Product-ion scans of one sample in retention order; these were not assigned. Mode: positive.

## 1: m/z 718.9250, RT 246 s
ProductMz	I(rel) %
89.0586	57
113.0611	23
133.0852	100
134.0888	16
144.0782	17
166.0933	13
175.0935	19
177.1131	85
213.1253	13
221.1099	10
221.1389	25
235.1331	13
239.1409	12
243.1250	11
245.1347	12
261.1333	28
265.1581	10
283.1759	20
305.1567	11
327.1979	10
338.7023	12
349.1906	13
375.2036	27
393.2097	15
415.2553	13
437.2269	24
459.2745	11
481.2624	16
551.2967	11
570.3148	11
702.3249	11
710.3967	22
711.4151	14
711.9169	13

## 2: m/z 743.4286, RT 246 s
ProductMz	I(rel) %
87.0435	22
89.0582	12
131.0681	17
133.0849	100
134.0909	11
174.0894	9
177.1103	49
251.1297	10
261.1261	16
265.1653	15
309.1880	10
327.2120	10
328.2029	11
371.2214	10
481.2345	10
503.3068	10
569.3151	9
732.4059	9
740.3986	25
740.9269	33
741.4042	22
741.8963	9

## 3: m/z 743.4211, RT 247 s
ProductMz	I(rel) %
89.0584	54
131.0671	10
133.0855	100
177.1117	34
178.1156	13
201.1136	10
217.1062	15
221.1351	17
243.1146	12
261.1346	12
283.1728	11
303.1756	8
305.1639	11
349.1725	12
393.2070	18
409.2230	9
419.2315	23
437.2375	21
463.2576	14
481.2631	12
525.2895	8
569.3412	10
654.3417	12
732.4254	19
740.3943	52
740.8320	13
740.8942	35
741.3958	26
741.8998	16

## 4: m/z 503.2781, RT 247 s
ProductMz	I(rel) %
89.0600	17
116.0685	18
144.0743	21
177.1135	39
180.0992	19
217.1056	33
309.1653	18
377.1279	16
393.2044	19
435.2196	16
437.2319	78
464.5583	17
481.2573	16
490.2021	16
493.2577	18
501.2613	100
501.5905	53

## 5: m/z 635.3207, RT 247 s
ProductMz	I(rel) %
180.1045	4
199.1816	6
227.1762	8
294.1112	3
309.1182	3
336.1254	3
343.1653	100
344.1683	30
345.1847	5
432.1344	3
466.2234	3
467.2470	7
468.2437	3
510.2173	10
511.2304	5
512.2233	4

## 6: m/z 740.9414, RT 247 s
ProductMz	I(rel) %
87.0440	38
89.0588	30
133.0858	100
166.0910	17
175.0978	22
177.1106	67
195.1220	20
221.1349	23
243.1204	16
252.1210	22
261.1276	20
289.1644	16
305.1582	26
331.1730	25
349.1819	41
371.2267	29
375.2104	22
393.2110	28
394.2254	15
437.2359	25
440.1687	19
459.2696	17
481.2850	16
483.2721	18
569.3135	24
591.3082	16
635.4751	17
732.4250	30
732.9138	48
733.4131	21
733.9443	20

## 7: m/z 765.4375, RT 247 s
ProductMz	I(rel) %
89.0584	38
133.0845	88
155.0708	21
177.1112	100
287.1448	16
303.1572	25
327.2068	27
437.2355	19
622.0212	15
740.6045	19
754.4182	28
762.4011	49
762.8976	25
763.4052	33

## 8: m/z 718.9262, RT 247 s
ProductMz	I(rel) %
89.0590	56
131.0709	10
133.0849	100
151.0941	12
175.0965	11
177.1116	69
181.0844	6
195.1239	10
199.0928	10
206.1113	11
219.1193	7
221.1393	9
228.1285	9
239.1470	20
287.1512	10
303.1667	19
304.1686	7
305.1592	7
327.2003	19
331.1710	10
349.1868	8
371.2255	21
375.2040	12
458.2684	6
459.2747	7
507.2849	10
547.3403	7
710.8959	13

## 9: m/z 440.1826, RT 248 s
ProductMz	I(rel) %
81.0691	11
91.0543	7
95.0847	19
107.0846	9
109.0999	18
121.1007	6
133.1029	11
175.0749	23
180.1002	9
181.0483	100
182.0536	14
195.0662	23
199.0771	10
205.0495	49
207.0650	14
213.0892	8
219.0648	21
220.0666	8
221.0825	7
231.1018	13
233.0808	9
243.1376	7
245.0806	24
246.0850	11
255.1367	12
259.0939	19
261.1102	12
273.1129	6
273.1483	19
277.1100	11
289.1411	20
301.1427	78
302.1459	24
319.1524	64
320.1587	22
440.1788	8

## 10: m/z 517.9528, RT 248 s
ProductMz	I(rel) %
89.0583	32
95.0465	18
133.0871	100
144.0760	29
177.1107	28
217.1018	17
221.1392	20
235.1019	15
303.1736	16
305.1599	35
349.1765	34
363.1240	14
391.2145	16
393.2086	47
481.2555	27
515.2744	15
515.9344	83
516.2673	46

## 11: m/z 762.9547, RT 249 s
ProductMz	I(rel) %
89.0597	37
133.0853	100
134.0934	10
155.0678	10
155.1005	7
156.0699	8
175.0966	12
177.1110	44
195.1246	9
201.1104	13
217.0913	7
250.1368	8
261.1236	9
265.1616	12
269.1382	7
283.1771	8
303.1693	7
306.1612	8
327.2002	11
349.1809	11
371.2327	14
393.2120	11
394.2035	10
415.7252	9
419.2307	13
437.2359	10
459.2820	9
463.2576	12
507.2859	7
569.3185	7
594.7031	7
613.3422	14
622.0225	8
754.4169	13
754.9339	7
758.3893	8

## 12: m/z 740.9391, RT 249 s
ProductMz	I(rel) %
87.0467	17
89.0595	48
113.0585	13
117.0872	8
129.0507	8
133.0849	100
175.0957	9
177.1110	58
199.0941	10
217.1003	8
221.1346	10
239.1500	8
243.1171	10
283.1764	24
319.1697	10
327.2054	12
329.1571	10
331.1737	9
349.1927	9
371.2296	18
375.2034	11
376.2010	9
419.2290	29
459.2909	10
525.2899	11
536.3268	8
591.3569	11
732.4109	9

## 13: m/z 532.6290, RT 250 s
ProductMz	I(rel) %
89.0589	65
133.0848	48
144.0747	21
166.0830	25
177.1066	18
180.1003	24
291.1164	18
303.1735	20
305.1603	27
348.1236	17
349.1829	31
372.0757	17
388.2342	20
393.2092	38
415.1967	31
437.2285	36
481.2611	33
482.2587	16
514.2681	25
525.2894	39
526.3070	22
530.2524	19
530.6177	100
530.9429	96

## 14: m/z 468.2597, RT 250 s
ProductMz	I(rel) %
110.0701	9
156.0768	12
180.1010	8
187.0887	4
225.1406	5
257.1335	4
285.1594	15
343.1629	14
344.1731	100
345.1803	26

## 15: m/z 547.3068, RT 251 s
ProductMz	I(rel) %
81.0371	17
89.0590	68
99.0435	18
133.0862	36
177.1122	24
180.0927	16
185.1680	16
202.0152	21
239.1465	22
243.1278	27
262.1375	22
305.1578	25
341.1611	16
349.1870	26
393.2124	32
419.2175	16
435.2133	16
437.2343	37
497.2448	19
514.2781	16
522.5113	16
525.2949	25
532.2612	16
532.6067	24
545.2828	100
545.6143	86

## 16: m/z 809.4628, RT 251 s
ProductMz	I(rel) %
89.0603	60
133.0836	100
177.1105	99
265.1648	44
393.2114	97
459.2850	55
503.3101	53
505.2647	38
548.3311	50
586.0635	40
783.9119	38
798.9708	60
799.4693	44
805.3550	46
806.4341	62
806.9288	59
806.9966	40
807.4682	78
807.9212	48

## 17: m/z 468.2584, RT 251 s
ProductMz	I(rel) %
110.0696	12
124.0760	4
156.0768	9
164.0695	2
180.1011	3
199.1785	2
212.1331	4
271.1402	3
285.1619	16
286.1587	5
329.1507	4
343.1628	23
344.1725	100
345.1764	20
346.1786	4

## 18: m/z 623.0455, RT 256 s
ProductMz	I(rel) %
289.9429	7
331.9512	7
351.9602	7
393.9706	16
413.9759	12
415.9734	11
455.9851	15
457.9825	6
475.9933	16
477.9905	41
540.0057	100
541.0068	14
558.0156	34

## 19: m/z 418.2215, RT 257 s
ProductMz	I(rel) %
107.0728	4
120.0803	9
188.0704	3
211.1200	3
220.1037	3
233.1130	3
234.1155	3
235.1207	13
249.1395	6
250.1383	2
279.1125	6
293.1328	2
294.1366	100
295.1398	27
296.1412	4

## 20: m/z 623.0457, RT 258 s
ProductMz	I(rel) %
289.9408	5
331.9533	10
351.9602	9
393.9720	23
413.9763	11
415.9720	11
455.9876	21
475.9952	22
477.9907	32
478.9842	4
540.0076	100
541.0067	10
558.0169	33

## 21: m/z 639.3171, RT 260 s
ProductMz	I(rel) %
101.0706	6
180.1023	6
226.1240	11
229.1550	9
230.1552	11
345.1457	100
346.1458	28
350.8456	6
355.1638	7
356.1385	5
465.0705	6
470.2324	9
471.2301	5
515.2241	7
517.3200	6
602.0159	9
615.2317	6

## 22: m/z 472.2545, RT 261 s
ProductMz	I(rel) %
110.0726	5
120.0794	3
124.0734	5
138.0893	4
166.0827	9
168.0656	3
179.0987	3
180.1015	100
181.1039	12
237.1115	6
246.1106	3
259.1231	3
303.1684	16
304.1732	5
347.1599	26
469.3152	8
470.3080	4

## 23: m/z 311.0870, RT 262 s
ProductMz	I(rel) %
65.0378	3
80.0505	4
92.0486	37
93.0527	4
108.0439	51
110.0574	4
124.0498	3
124.0768	3
125.0569	7
127.0510	8
141.0512	10
154.0605	13
155.0670	5
156.0110	23
156.0764	100
157.0793	5
158.0030	2
173.0598	9
189.0227	2
218.0224	4
230.0791	7
245.1034	7

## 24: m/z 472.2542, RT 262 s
ProductMz	I(rel) %
120.0798	11
124.0759	11
168.0629	7
180.1008	100
303.1709	12
328.1200	5
337.1488	5
347.1562	16
390.8069	5
469.3091	5
470.3228	5

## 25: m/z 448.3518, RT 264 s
ProductMz	I(rel) %
100.0749	3
124.0778	2
128.0705	17
140.1077	2
161.1316	7
189.0240	3
255.2127	2
273.2198	7
428.3157	5
429.3168	3
430.3320	100
431.3336	38
432.3398	5

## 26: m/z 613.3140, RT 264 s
ProductMz	I(rel) %
164.9246	4
180.1016	7
202.0900	4
279.1583	4
313.1485	13
313.1905	4
314.1568	6
321.1602	11
325.1512	18
327.1675	4
343.1676	8
365.0485	4
365.1463	100
366.1533	36
367.1631	7
368.1581	5
388.0742	5
446.2513	7
447.2402	5
490.2336	34
491.2338	17
492.2421	6
506.1945	10
569.2938	4
600.6498	4

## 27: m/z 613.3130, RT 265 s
ProductMz	I(rel) %
202.0826	8
313.1525	13
314.1516	7
321.1558	12
322.1613	3
323.1391	2
325.1541	14
343.1678	12
344.1871	2
365.1476	100
366.1532	31
367.1520	3
369.1900	2
446.2470	4
447.2353	2
489.2315	2
490.2346	22
491.2381	12
492.2379	5
506.1933	3
569.3090	4
571.3097	3
591.3171	4

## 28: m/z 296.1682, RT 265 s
ProductMz	I(rel) %
83.0867	7
96.0810	14
97.0842	5
106.0640	9
110.0600	21
124.0751	100
125.0815	52
126.0901	21
132.0775	5
136.0750	13
152.0682	8
164.0704	21
165.0777	5
170.0826	5
179.0985	5
180.1005	11
181.1085	6
211.1234	18
212.1344	6
218.0491	4
219.0972	5
225.1368	17
237.1149	7
269.1278	8
270.1306	4
271.1467	12
272.1558	5
282.1345	5
283.1422	13
285.1604	50
286.1613	10

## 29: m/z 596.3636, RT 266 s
ProductMz	I(rel) %
343.1648	44
344.1716	100
345.1740	38
346.1785	6
468.2481	15
469.2548	15
470.2623	13
471.2672	3
593.3303	22
594.3332	8

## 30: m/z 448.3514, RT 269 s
ProductMz	I(rel) %
100.0748	5
128.0699	31
140.1063	2
161.1309	7
255.2100	3
273.2219	6
430.3314	100
431.3343	34
432.3365	5

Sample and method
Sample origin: Homo sapiens
Instrument: maXis
Run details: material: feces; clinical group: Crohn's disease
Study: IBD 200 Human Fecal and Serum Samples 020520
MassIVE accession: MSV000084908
